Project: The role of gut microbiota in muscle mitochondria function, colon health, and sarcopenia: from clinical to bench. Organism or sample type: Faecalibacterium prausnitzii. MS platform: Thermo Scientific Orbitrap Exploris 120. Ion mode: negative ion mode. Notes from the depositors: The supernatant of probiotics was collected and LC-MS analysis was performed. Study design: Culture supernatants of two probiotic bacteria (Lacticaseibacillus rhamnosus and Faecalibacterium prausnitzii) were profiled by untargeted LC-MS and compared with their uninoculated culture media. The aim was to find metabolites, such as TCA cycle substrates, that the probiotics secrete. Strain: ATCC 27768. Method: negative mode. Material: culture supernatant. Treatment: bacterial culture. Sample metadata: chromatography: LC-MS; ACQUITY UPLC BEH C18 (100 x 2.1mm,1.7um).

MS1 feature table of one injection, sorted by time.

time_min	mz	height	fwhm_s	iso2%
3.93	471.1	3.8e5	3	-
3.93	285.1	2.4e5	3	-
3.93	479.9	2.4e5	3	-
3.93	359.7	2.0e5	3	-
3.93	450.1	1.8e5	3	-
3.93	349.1	1.6e5	6	-
3.93	414.2	1.4e5	5	-
3.93	741.4	1.1e5	5	-
3.94	720.3	1.4e6	3	-
3.94	431.1	1.2e6	8	-
3.94	720.8	1.0e6	3	-
3.94	343.7	7.2e5	5	-
3.94	188.0	6.5e5	4	-
3.94	392.1	4.6e5	5	-
3.94	173.1	4.5e5	3	-
3.94	301.1	4.2e5	6	-
3.94	435.2	2.7e5	5	-
3.94	749.3	2.6e5	3	-
3.94	654.3	1.9e5	3	-
3.94	749.8	1.6e5	3	-
3.94	379.7	1.5e5	3	-
3.96	324.5	1.5e6	5	-
3.96	1134.7	1.2e6	3	23
3.96	513.2	4.3e5	5	-
3.96	515.2	4.0e5	3	-
3.96	598.3	3.4e5	4	-
3.96	325.0	3.3e5	5	-
3.96	650.1	3.1e5	4	-
3.96	482.2	2.6e5	5	-
3.96	601.3	2.3e5	6	-
3.96	760.4	1.9e5	3	-
3.96	529.2	1.4e5	5	-
3.96	913.0	1.4e5	3	-
3.97	223.0	1.6e6	4	-
3.97	385.1	1.2e6	3	-
3.97	189.1	8.7e5	3	-
3.97	202.1	7.4e5	3	-
3.97	199.1	6.2e5	3	-
3.97	587.3	3.9e5	4	-
3.97	438.6	3.6e5	3	-
3.97	314.6	3.6e5	3	-
3.97	293.1	3.1e5	4	-
3.97	269.1	2.9e5	10	-
3.97	420.7	2.2e5	6	-
3.97	376.1	1.7e5	5	-
3.97	275.1	1.5e5	6	-
3.97	205.0	1.5e5	5	-
3.97	456.2	1.4e5	5	-
3.97	338.1	1.3e5	4	-
3.98	473.2	2.7e6	5	-
3.98	688.3	2.5e6	3	-
3.98	611.2	1.4e6	3	-
3.98	387.2	9.6e5	3	-
3.98	266.1	8.4e5	3	-
3.98	112.9	7.3e5	3	-
3.98	702.3	6.5e5	4	-
3.98	530.2	6.1e5	6	-
3.98	283.2	5.8e5	6	-
3.98	546.2	4.7e5	3	-
3.98	350.7	4.2e5	3	-
3.98	658.3	3.8e5	3	-
3.98	262.1	3.5e5	5	-
3.98	532.2	3.4e5	3	-
3.98	366.1	3.0e5	3	-
3.98	441.7	1.7e5	3	-
3.98	494.7	1.6e5	4	-
3.98	706.8	1.3e5	3	-
3.98	351.1	1.3e5	4	-
3.98	455.1	1.3e5	3	-
3.98	742.8	1.2e5	3	-
3.98	666.3	1.1e5	3	-
3.99	629.3	1.5e6	3	-
3.99	293.6	1.4e6	3	-
3.99	372.1	9.8e5	3	-
3.99	297.1	6.9e5	3	-
3.99	627.2	5.6e5	5	-
3.99	427.1	5.5e5	6	-
3.99	733.3	5.2e5	4	-
3.99	319.1	5.1e5	3	-
3.99	294.1	4.1e5	3	-
3.99	329.1	3.8e5	4	-
3.99	633.3	3.7e5	3	-
3.99	185.1	3.6e5	3	-
3.99	353.0	3.3e5	7	-
3.99	620.2	2.1e5	3	-
3.99	366.6	1.3e5	3	-
3.99	227.1	1.2e5	3	-
4.00	193.0	1.5e6	8	-
4.00	521.2	3.2e5	8	-
4.00	447.1	2.6e5	3	-
4.00	495.7	2.3e5	3	-
4.00	557.7	2.2e5	3	-
4.00	549.3	2.1e5	5	-
4.00	209.0	1.4e5	3	-
4.00	606.3	1.4e5	6	-
4.00	479.2	1.3e5	3	-
4.01	704.3	2.7e6	3	11
4.01	351.7	1.9e6	3	-
4.01	274.1	1.0e6	7	-
4.01	459.2	8.4e5	5	-
4.01	352.2	5.5e5	3	-
4.01	658.3	5.0e5	3	-
4.01	674.3	4.8e5	4	-
4.01	755.4	4.5e5	3	-
4.01	272.1	4.5e5	3	-
4.01	270.1	4.3e5	3	-
4.01	243.6	3.7e5	3	-
4.01	336.6	3.5e5	4	-
4.01	371.1	3.2e5	6	-
4.01	673.3	2.9e5	3	-
4.01	332.1	2.5e5	3	-
4.01	211.0	2.4e5	5	-
4.01	738.3	2.2e5	3	-
4.01	308.1	1.7e5	12	-
4.01	510.2	1.4e5	3	-
4.01	390.1	1.3e5	11	-
4.01	548.2	1.2e5	6	-
4.02	426.7	2.4e6	3	-
4.02	854.4	1.5e6	3	13
4.02	613.3	1.3e6	4	20
4.02	427.2	8.9e5	2	-
4.02	327.2	8.6e5	3	-
4.02	175.0	7.3e5	3	-
4.02	667.3	6.3e5	4	-
4.02	519.2	6.2e5	3	-
4.02	610.2	6.0e5	5	-
4.02	609.3	4.5e5	4	-
4.02	645.3	4.3e5	4	-
4.02	766.3	4.3e5	5	-
4.02	475.2	3.7e5	7	-
4.02	667.8	3.7e5	5	-
4.02	766.8	3.7e5	4	-
4.02	394.2	3.5e5	4	-
4.02	789.4	2.9e5	3	-
4.02	399.2	2.5e5	3	-
4.02	661.3	1.9e5	3	-
4.02	716.3	1.8e5	4	-
4.02	618.3	1.4e5	5	-
4.02	745.3	1.3e5	3	-
4.02	322.2	1.3e5	3	-
4.03	374.2	2.4e6	5	-
4.03	260.1	2.0e6	3	-
4.03	244.1	1.9e6	3	-
4.03	202.0	8.8e5	3	-
4.03	339.0	4.7e5	5	-
4.03	485.2	4.1e5	7	-
4.03	290.1	3.9e5	11	-
4.03	557.2	3.6e5	3	-
4.03	690.3	3.0e5	3	-
4.03	283.3	2.9e5	10	-
4.03	361.7	2.7e5	3	-
4.03	356.1	2.4e5	3	-
4.03	681.3	1.8e5	3	-
4.03	627.3	1.7e5	4	-
4.03	394.7	1.6e5	3	-
4.03	399.7	1.1e5	5	-
4.04	580.8	1.5e6	4	-
4.04	583.2	8.4e5	5	-
4.04	602.2	7.2e5	3	-
4.04	315.1	6.8e5	7	-
4.04	357.1	6.3e5	7	-
4.04	412.2	5.7e5	3	-
4.04	171.0	4.5e5	5	-
4.04	721.3	3.5e5	3	-
4.04	369.0	3.1e5	5	-
4.04	701.3	2.8e5	2	-
4.04	825.4	2.8e5	4	-
4.04	542.2	2.7e5	5	-
4.04	412.7	2.5e5	3	-
4.04	273.1	2.3e5	4	-
4.04	354.0	1.9e5	3	-
4.04	775.3	1.7e5	3	-
4.04	585.3	1.6e5	3	-
4.04	91.0	1.5e5	29	-
4.04	529.7	1.4e5	5	-
4.04	449.6	1.3e5	5	-
4.04	165.1	1.2e5	21	-
4.05	574.8	2.5e6	4	-
4.05	229.1	1.1e6	3	-
4.05	607.2	1.1e6	3	-
4.05	242.1	7.9e5	3	-
4.05	1149.6	7.6e5	4	27
4.05	359.2	4.9e5	5	-
4.05	377.1	4.3e5	3	-
4.05	657.3	3.9e5	7	-
4.05	186.0	2.6e5	4	-
4.05	477.2	2.3e5	5	-
4.05	774.3	1.4e5	5	-
4.05	350.1	1.4e5	5	-
4.05	628.3	1.3e5	4	-
4.07	266.1	2.6e6	3	-
4.07	531.2	8.7e5	5	-
4.07	266.6	6.0e5	3	-
4.07	685.3	5.8e5	4	-
4.07	284.1	5.4e5	3	-
4.07	556.2	3.7e5	3	-
4.07	184.1	3.2e5	5	-
4.07	509.2	2.8e5	3	-
4.07	714.3	2.6e5	4	-
4.07	411.1	2.2e5	4	-
4.07	406.2	2.0e5	3	-
4.07	434.2	1.8e5	4	-
4.07	628.8	1.5e5	3	-
4.07	509.7	1.4e5	4	-
4.07	518.2	1.2e5	5	-
4.08	461.2	2.2e6	3	-
4.08	246.1	1.2e6	3	-
4.08	470.2	1.0e6	3	-
4.08	445.2	9.4e5	6	-
4.08	698.3	8.5e5	3	-
4.08	429.2	7.3e5	2	-
4.08	188.0	5.8e5	3	-
4.08	731.3	5.1e5	3	-
4.08	379.1	4.9e5	3	-
4.08	470.7	4.8e5	3	-
4.08	361.1	4.3e5	3	-
4.08	538.2	3.8e5	5	-
4.08	365.2	3.8e5	4	-
4.08	391.1	3.8e5	11	-
4.08	145.1	3.6e5	3	-
4.08	941.5	3.3e5	3	-
4.08	438.1	3.2e5	4	-
4.08	320.1	3.2e5	3	-
4.08	230.1	3.0e5	3	-
4.08	330.1	3.0e5	4	-
4.08	411.2	2.6e5	4	-
4.08	670.3	2.4e5	3	-
4.08	289.1	2.4e5	3	-
4.08	449.1	2.1e5	3	-
4.08	413.1	1.9e5	4	-
4.08	144.0	1.8e5	4	-
4.08	413.7	1.4e5	9	-
4.08	310.1	1.4e5	7	-
4.08	806.4	1.4e5	4	-
4.08	160.0	1.2e5	9	-
4.08	507.1	1.2e5	7	-
4.08	212.0	1.2e5	8	-
4.09	609.3	1.0e6	3	-
4.09	490.2	8.6e5	3	-
4.09	392.1	8.6e5	3	-
4.09	609.8	7.2e5	3	-
4.09	711.4	4.8e5	3	-
4.09	402.2	3.6e5	4	-
4.09	617.2	3.1e5	3	-
4.09	586.2	2.9e5	5	-
4.09	468.1	2.0e5	5	-
4.09	538.7	1.9e5	3	-
4.09	558.7	1.6e5	5	-
4.09	498.1	1.6e5	7	-
4.09	397.1	1.4e5	7	-
4.09	205.0	1.3e5	7	-
4.09	251.1	1.3e5	4	-
4.10	514.1	2.7e6	3	23
4.10	573.2	1.4e6	3	-
4.10	314.6	1.3e6	3	-
4.10	651.3	1.2e6	3	-
4.10	439.1	8.2e5	4	-
4.10	321.0	4.7e5	3	-
4.10	313.1	3.5e5	3	-
4.10	728.3	3.0e5	7	-
4.10	420.7	2.8e5	3	-
4.10	348.7	2.4e5	4	-
4.10	543.2	1.7e5	7	-
4.10	494.7	1.7e5	3	-
4.10	332.1	1.4e5	3	-
4.11	463.2	1.9e6	3	-
4.11	462.2	1.5e6	3	-
4.11	304.1	1.3e6	3	-
4.11	644.3	1.2e6	3	-
4.11	174.9	8.8e5	3	-
4.11	558.1	8.6e5	3	-
4.11	216.9	5.8e5	3	-
4.11	288.0	3.2e5	3	-
4.11	189.1	2.8e5	4	-
4.11	421.0	2.3e5	5	-
4.11	649.1	2.3e5	5	-
4.11	671.2	2.2e5	4	-
4.11	742.3	2.1e5	4	-
4.11	455.1	1.9e5	4	-
4.11	425.7	1.7e5	3	-
4.12	307.0	2.4e6	3	-
4.12	256.1	1.7e6	3	-
4.12	404.1	1.4e6	2	-
4.12	259.0	1.0e6	4	-
4.12	324.0	7.0e5	4	-
4.12	469.1	6.6e5	3	-
4.12	358.2	6.2e5	3	-
4.12	444.2	5.4e5	3	-
4.12	443.1	4.5e5	3	-
4.12	597.1	3.9e5	3	-
4.12	717.3	3.6e5	3	-
4.12	358.7	2.4e5	3	-
4.12	481.1	2.2e5	3	-
4.12	569.2	1.9e5	6	-
4.12	324.5	1.8e5	3	-
4.12	486.2	1.3e5	3	-
4.13	371.2	2.5e6	3	15
4.13	215.0	2.2e6	3	-
4.13	269.0	1.4e6	3	-
4.13	499.2	8.7e5	3	-
4.13	592.2	6.8e5	3	-
4.13	762.4	5.2e5	4	14
4.13	353.1	3.8e5	5	-
4.13	287.1	3.7e5	5	-
4.13	181.0	3.3e5	3	-
4.13	555.1	3.2e5	2	-
4.13	587.2	3.1e5	4	-
4.13	433.7	2.8e5	5	-
4.13	137.0	2.7e5	3	-
4.13	648.3	2.4e5	5	-
4.13	441.2	2.3e5	3	-
4.13	487.2	2.0e5	3	-
4.13	718.8	1.8e5	3	-
4.13	481.7	1.7e5	3	-
4.13	212.1	1.5e5	5	-
4.13	127.0	1.4e5	3	-
4.13	600.2	1.4e5	5	-
4.13	143.0	1.3e5	15	-
4.13	483.7	1.2e5	3	-
4.14	566.3	2.7e6	3	-
4.14	502.2	1.9e6	3	-
4.14	566.8	1.4e6	3	-
4.14	433.1	7.2e5	3	-
4.14	347.1	5.0e5	3	-
4.14	247.0	4.4e5	3	-
4.14	647.8	3.8e5	4	-
4.14	319.1	3.0e5	5	-
4.14	457.2	2.9e5	3	-
4.14	765.3	2.6e5	3	-
4.14	516.2	1.7e5	3	-
4.14	758.3	1.6e5	3	-
4.14	436.1	1.4e5	3	-
4.14	883.4	1.3e5	3	-
4.14	655.8	1.3e5	7	-
4.14	484.2	1.2e5	4	-
4.14	424.7	1.2e5	7	-
4.15	381.0	6.5e5	3	-
4.15	377.1	5.8e5	3	-
4.15	388.1	5.5e5	3	-
4.15	426.6	4.5e5	4	-
4.15	201.0	3.0e5	4	-
4.15	458.1	2.7e5	3	-
4.15	349.1	2.6e5	3	-
4.15	280.1	2.5e5	4	-
4.15	261.0	2.4e5	4	-
4.15	314.1	2.4e5	3	-
4.15	157.0	2.4e5	3	-
4.15	409.1	2.3e5	4	-
4.15	697.3	1.8e5	4	-
4.15	273.1	1.5e5	3	-
4.15	498.2	1.5e5	5	-
4.15	472.2	1.3e5	11	-
4.15	313.2	1.2e5	4	-
4.17	461.2	2.2e6	3	-
4.17	233.0	1.8e6	3	-
4.17	263.0	1.5e6	3	-
4.17	306.1	1.4e6	5	-
4.17	460.2	1.1e6	3	-
4.17	79.0	9.9e5	4	-
4.17	360.1	7.0e5	5	-
4.17	418.1	5.9e5	3	-
4.17	415.1	5.7e5	3	-
4.17	292.1	3.8e5	3	-
4.17	856.4	3.8e5	3	-
4.17	469.5	3.4e5	3	-
4.17	513.1	3.3e5	4	-
4.17	525.2	3.2e5	3	-
4.17	419.1	3.1e5	5	-
4.17	399.1	2.7e5	3	-
4.17	253.0	2.2e5	4	-
4.17	365.1	2.0e5	6	-
4.17	415.7	1.7e5	3	-
4.17	590.2	1.7e5	3	-
4.17	359.1	1.7e5	5	-
4.17	478.1	1.3e5	5	-
4.17	784.8	1.3e5	3	-
4.18	413.2	3.4e5	3	-
4.18	546.2	2.8e5	5	-
4.18	494.1	2.6e5	3	-
4.18	663.3	2.4e5	3	-
4.18	453.2	1.9e5	5	-
4.18	371.7	1.9e5	3	-
4.18	603.3	1.6e5	4	-
4.18	713.3	1.6e5	5	-
4.18	603.8	1.2e5	3	-
4.19	333.1	2.5e6	3	-
4.19	374.1	1.9e6	3	-
4.19	497.1	5.3e5	3	-
4.19	363.7	4.3e5	3	-
4.19	847.4	4.0e5	4	-
4.19	440.7	3.5e5	3	-
4.19	437.6	2.6e5	3	-
4.19	558.7	2.3e5	3	-
4.19	867.4	2.3e5	6	-
4.19	364.1	1.7e5	3	-
4.19	394.6	1.5e5	3	-
4.19	681.4	1.5e5	3	-
4.19	139.0	1.5e5	4	-
4.19	641.2	1.4e5	3	-
4.19	564.6	1.3e5	3	-
